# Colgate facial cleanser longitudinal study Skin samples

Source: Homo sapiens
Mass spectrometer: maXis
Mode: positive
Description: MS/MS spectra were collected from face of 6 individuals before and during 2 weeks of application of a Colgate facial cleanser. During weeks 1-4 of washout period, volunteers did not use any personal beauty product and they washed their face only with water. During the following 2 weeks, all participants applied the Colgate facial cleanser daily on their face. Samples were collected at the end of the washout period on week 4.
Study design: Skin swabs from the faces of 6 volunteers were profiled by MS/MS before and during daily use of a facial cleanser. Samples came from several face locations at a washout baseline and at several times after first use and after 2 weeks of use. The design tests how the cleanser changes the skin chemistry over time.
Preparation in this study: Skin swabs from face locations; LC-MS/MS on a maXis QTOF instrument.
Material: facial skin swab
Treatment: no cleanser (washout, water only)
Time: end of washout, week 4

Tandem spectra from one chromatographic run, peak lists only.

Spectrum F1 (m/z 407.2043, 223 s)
tall (above 50% of base peak): [251.123,407.202]
medium (10-50%): [111.082,405.176,405.226]
short (below 10%): [121.041,121.102,249.154,265.139,348.095]

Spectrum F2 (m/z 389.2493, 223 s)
tall (above 50% of base peak): [389.252]
short (below 10%): [167.072,183.043,235.090,317.211,329.134,352.131,353.237,369.137,387.170]

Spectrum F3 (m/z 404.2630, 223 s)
tall (above 50% of base peak): [110.071,136.107,165.092,183.105,214.065,249.116,281.099,341.242,367.221,402.251]

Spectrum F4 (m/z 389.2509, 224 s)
tall (above 50% of base peak): [389.252]
medium (10-50%): [127.077,181.053]
short (below 10%): [115.040,140.112,305.155,310.115,345.247,370.248,387.222]

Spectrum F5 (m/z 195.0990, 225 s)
tall (above 50% of base peak): [195.097]
medium (10-50%): [97.065,137.095,151.111,167.066,171.958,177.084]
short (below 10%): [131.956]

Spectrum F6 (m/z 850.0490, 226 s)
tall (above 50% of base peak): [808.000]
medium (10-50%): [808.994,850.045]
short (below 10%): [181.054,207.066,339.942,543.966,563.967,655.958,675.978]

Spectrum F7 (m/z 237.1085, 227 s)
tall (above 50% of base peak): [237.112]
medium (10-50%): [167.060]
short (below 10%): [109.125,123.041,155.976,163.082,164.138,174.067,219.141]

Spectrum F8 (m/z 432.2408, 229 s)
tall (above 50% of base peak): [432.246]
medium (10-50%): [96.090,175.102,185.079,208.130,222.096,273.113,281.145,323.174,335.181]

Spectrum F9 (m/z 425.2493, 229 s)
tall (above 50% of base peak): [425.250]
medium (10-50%): [124.044,139.016,177.054,228.086,275.127,387.256,407.172,423.198,423.225]

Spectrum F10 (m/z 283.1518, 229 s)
tall (above 50% of base peak): [283.152]
medium (10-50%): [123.082,133.097,145.015,203.108,213.116,213.184,257.087,258.147,281.172]

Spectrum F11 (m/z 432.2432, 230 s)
tall (above 50% of base peak): [151.076,175.074,184.078,205.106,214.989,217.163,235.079,361.267,417.173,432.241]

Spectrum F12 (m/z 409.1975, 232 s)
tall (above 50% of base peak): [391.191,407.205]
medium (10-50%): [135.119,159.053,203.152,238.122,246.187,280.156,345.200,392.249]

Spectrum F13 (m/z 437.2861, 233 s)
tall (above 50% of base peak): [437.284]
medium (10-50%): [435.232]
short (below 10%): [177.055,178.050,181.090,205.126,223.133,235.138,389.210,435.298]

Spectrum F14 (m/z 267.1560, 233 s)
tall (above 50% of base peak): [267.152]
medium (10-50%): [207.140,249.147]
short (below 10%): [153.107,163.112,175.061,207.070,209.120,221.043,247.102]

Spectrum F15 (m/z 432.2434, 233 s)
tall (above 50% of base peak): [432.238]
medium (10-50%): [99.043,240.104,293.213,304.118,368.235,414.230]
short (below 10%): [193.122,258.118,311.225]

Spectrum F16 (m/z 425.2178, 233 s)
tall (above 50% of base peak): [225.109,423.191,423.235,425.214]
medium (10-50%): [101.058,269.141,351.159,407.232,409.260,411.240]

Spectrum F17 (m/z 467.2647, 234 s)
tall (above 50% of base peak): [251.123,465.250,467.266]
medium (10-50%): [165.089,237.128,239.126,251.163,267.152,351.178,365.187]

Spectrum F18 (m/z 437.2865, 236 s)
tall (above 50% of base peak): [435.271,437.285]
medium (10-50%): [417.263,421.256,435.239]
short (below 10%): [81.073,119.046,137.054,251.158,343.158]

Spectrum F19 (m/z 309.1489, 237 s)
tall (above 50% of base peak): [275.200]
medium (10-50%): [107.086,156.042,228.125,235.072,242.185,251.160,256.105,257.182,307.214]

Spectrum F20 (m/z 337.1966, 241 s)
tall (above 50% of base peak): [337.197]
medium (10-50%): [335.177,335.218]
short (below 10%): [93.068,97.097,177.055,217.089,243.218,246.258,247.138]

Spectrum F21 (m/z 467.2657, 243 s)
tall (above 50% of base peak): [467.268]
medium (10-50%): [210.083,251.128,449.269,465.271]
short (below 10%): [139.076,179.105,250.200,268.150,450.269]

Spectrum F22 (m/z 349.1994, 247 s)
tall (above 50% of base peak): [349.196]
medium (10-50%): [233.114,247.137,271.102,293.199,347.184]
short (below 10%): [87.046,95.049,163.073,183.094]

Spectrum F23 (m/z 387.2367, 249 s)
tall (above 50% of base peak): [387.233]
medium (10-50%): [161.131,162.066,181.055,183.116,189.112,190.119,237.080,265.087,284.269]

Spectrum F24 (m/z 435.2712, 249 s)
tall (above 50% of base peak): [435.269]
short (below 10%): [184.070,186.987,242.132,261.109,281.150,335.178,417.245,433.216,433.252]

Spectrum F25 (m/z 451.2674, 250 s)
tall (above 50% of base peak): [451.265]
medium (10-50%): [251.128,449.210,449.251]
short (below 10%): [194.120,265.148,293.129,349.197,387.207,433.252]

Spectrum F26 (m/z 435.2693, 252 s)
tall (above 50% of base peak): [435.271]
medium (10-50%): [417.259,433.255]
short (below 10%): [149.066,177.139,207.067,292.194,312.171,418.257,433.221]

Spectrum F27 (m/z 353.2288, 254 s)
tall (above 50% of base peak): [351.210,353.227]
medium (10-50%): [101.057,111.086,147.117,180.141,231.127,253.086,253.155,337.140]

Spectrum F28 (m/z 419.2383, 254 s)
tall (above 50% of base peak): [419.235]
medium (10-50%): [161.057,167.068,191.070,194.088,261.103,302.139,417.160,417.201,417.226]

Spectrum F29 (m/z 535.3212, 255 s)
tall (above 50% of base peak): [535.325]
medium (10-50%): [533.277,533.307]
short (below 10%): [171.011,235.130,267.119,319.157,333.164,437.242,518.321]

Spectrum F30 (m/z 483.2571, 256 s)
tall (above 50% of base peak): [483.254]
medium (10-50%): [125.099,137.061,175.112,183.136,209.077,249.138,298.143,481.231,481.277]

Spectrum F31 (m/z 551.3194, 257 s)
tall (above 50% of base peak): [551.314]
medium (10-50%): [109.099,133.968,177.091,336.192,337.105,419.244,531.304,549.254,549.303]

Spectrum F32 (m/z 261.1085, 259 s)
tall (above 50% of base peak): [261.108]
medium (10-50%): [245.154]
short (below 10%): [214.127,216.123,225.157]

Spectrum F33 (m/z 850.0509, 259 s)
tall (above 50% of base peak): [808.002]
medium (10-50%): [543.962,675.979,809.011,850.045]
short (below 10%): [227.928,234.967,421.218,431.945,563.972]

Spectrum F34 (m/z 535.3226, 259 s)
tall (above 50% of base peak): [535.321]
medium (10-50%): [251.123,283.156,291.157,309.168,351.219,419.234,517.307,533.274,533.310]

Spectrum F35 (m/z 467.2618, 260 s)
tall (above 50% of base peak): [121.039,139.050,251.124,449.262,465.237]
medium (10-50%): [97.064,99.041,159.124,267.117,465.291]

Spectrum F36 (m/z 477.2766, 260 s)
tall (above 50% of base peak): [477.282]
medium (10-50%): [99.045,203.139,245.140,289.167,443.277,443.325,459.255,461.322,475.272]

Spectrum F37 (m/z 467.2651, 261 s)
tall (above 50% of base peak): [251.121,465.239,465.286]
medium (10-50%): [127.116,139.047,160.131,225.112,261.143,323.098,449.298]

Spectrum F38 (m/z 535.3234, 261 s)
tall (above 50% of base peak): [533.308,535.323]
medium (10-50%): [108.048,111.082,173.131,273.146,309.161,393.230,441.260,515.162]

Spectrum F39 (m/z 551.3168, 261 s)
tall (above 50% of base peak): [549.304,551.320]
medium (10-50%): [167.068,173.102,241.144,251.126,290.192,307.152,307.178,535.315]

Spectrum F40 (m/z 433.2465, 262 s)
tall (above 50% of base peak): [139.078,189.111,245.138,276.160,397.215,415.225,431.252]
medium (10-50%): [227.120,295.184,416.229]

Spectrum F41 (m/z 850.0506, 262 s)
tall (above 50% of base peak): [808.004]
medium (10-50%): [675.984,809.006,850.048]
short (below 10%): [351.177,388.985,449.245,523.945,543.964,563.967]

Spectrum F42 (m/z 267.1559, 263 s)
tall (above 50% of base peak): [267.152]
medium (10-50%): [249.146]
short (below 10%): [105.069,110.098,135.077,176.070,216.151,221.034,225.150,249.118]

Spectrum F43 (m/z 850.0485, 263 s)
tall (above 50% of base peak): [808.002]
medium (10-50%): [675.986,809.007,850.048]
short (below 10%): [207.063,283.094,447.236,523.957,543.965,563.965]

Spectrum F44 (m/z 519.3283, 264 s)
tall (above 50% of base peak): [519.330]
medium (10-50%): [189.114,227.133,239.141,517.271,517.304]
short (below 10%): [201.165,285.103,499.301,501.323]

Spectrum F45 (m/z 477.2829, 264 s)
tall (above 50% of base peak): [477.287]
medium (10-50%): [181.127,207.107,245.135,246.141,266.089,349.195,457.233,459.283,475.264]

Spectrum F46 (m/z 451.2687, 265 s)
tall (above 50% of base peak): [449.255]
medium (10-50%): [160.097,180.066,191.103,193.120,221.103,223.091,351.216,415.236,451.266]

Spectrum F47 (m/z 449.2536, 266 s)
tall (above 50% of base peak): [449.256]
medium (10-50%): [156.077,447.224,447.278]
short (below 10%): [102.052,125.098,139.054,276.161,351.212,431.285]

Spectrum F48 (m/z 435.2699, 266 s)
tall (above 50% of base peak): [433.254,435.268]
medium (10-50%): [255.232]
short (below 10%): [95.087,225.111,233.083,233.150,262.159,391.203,419.327]

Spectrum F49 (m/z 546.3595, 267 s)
tall (above 50% of base peak): [146.096,154.120,175.072,208.112,260.136,293.171,334.197,363.207,367.171,489.277]

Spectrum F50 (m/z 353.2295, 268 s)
tall (above 50% of base peak): [351.215,353.230]
medium (10-50%): [93.069,180.086,240.238,267.123,351.261]
short (below 10%): [83.085,193.123,240.179]

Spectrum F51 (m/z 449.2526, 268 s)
tall (above 50% of base peak): [449.256]
medium (10-50%): [143.104,167.075,167.105,183.101,191.107,218.162,233.079,299.204,447.237]

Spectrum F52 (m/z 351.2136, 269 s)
tall (above 50% of base peak): [351.211]
medium (10-50%): [156.076,175.118,206.114,208.101,275.126,291.184,315.159,333.204,349.194]

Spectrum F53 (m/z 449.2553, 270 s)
tall (above 50% of base peak): [449.255]
medium (10-50%): [193.121,333.206,447.245]
short (below 10%): [97.061,129.104,167.107,233.160,254.801,431.261]

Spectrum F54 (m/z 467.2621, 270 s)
tall (above 50% of base peak): [465.277,467.263]
medium (10-50%): [95.087,99.041,160.097,209.119,223.186,364.299,367.257,465.238]

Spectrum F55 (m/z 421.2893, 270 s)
tall (above 50% of base peak): [421.290]
medium (10-50%): [403.277,419.246,419.275]
short (below 10%): [133.103,164.123,190.153,230.011,263.012,404.292]

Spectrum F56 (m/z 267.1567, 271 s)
tall (above 50% of base peak): [267.156]
medium (10-50%): [249.151]
short (below 10%): [99.079,162.062,178.090,223.061,244.060,249.191,251.171,251.204]

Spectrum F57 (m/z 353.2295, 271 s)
tall (above 50% of base peak): [351.209,353.225]
medium (10-50%): [93.071,183.103,189.097,260.142,281.081,335.276,337.249,351.176]

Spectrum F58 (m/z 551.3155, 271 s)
tall (above 50% of base peak): [549.302,551.317]
medium (10-50%): [151.977,191.099,251.129,289.173,331.209,526.987,548.371,549.372]

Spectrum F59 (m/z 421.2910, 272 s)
tall (above 50% of base peak): [421.292]
medium (10-50%): [419.271]
short (below 10%): [133.103,136.080,385.229,385.247,401.265,403.248,403.276,419.232]

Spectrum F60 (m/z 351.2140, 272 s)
tall (above 50% of base peak): [351.210]
medium (10-50%): [123.044,199.105,273.143,335.176,349.159,349.195]
short (below 10%): [205.123,249.147,311.183]
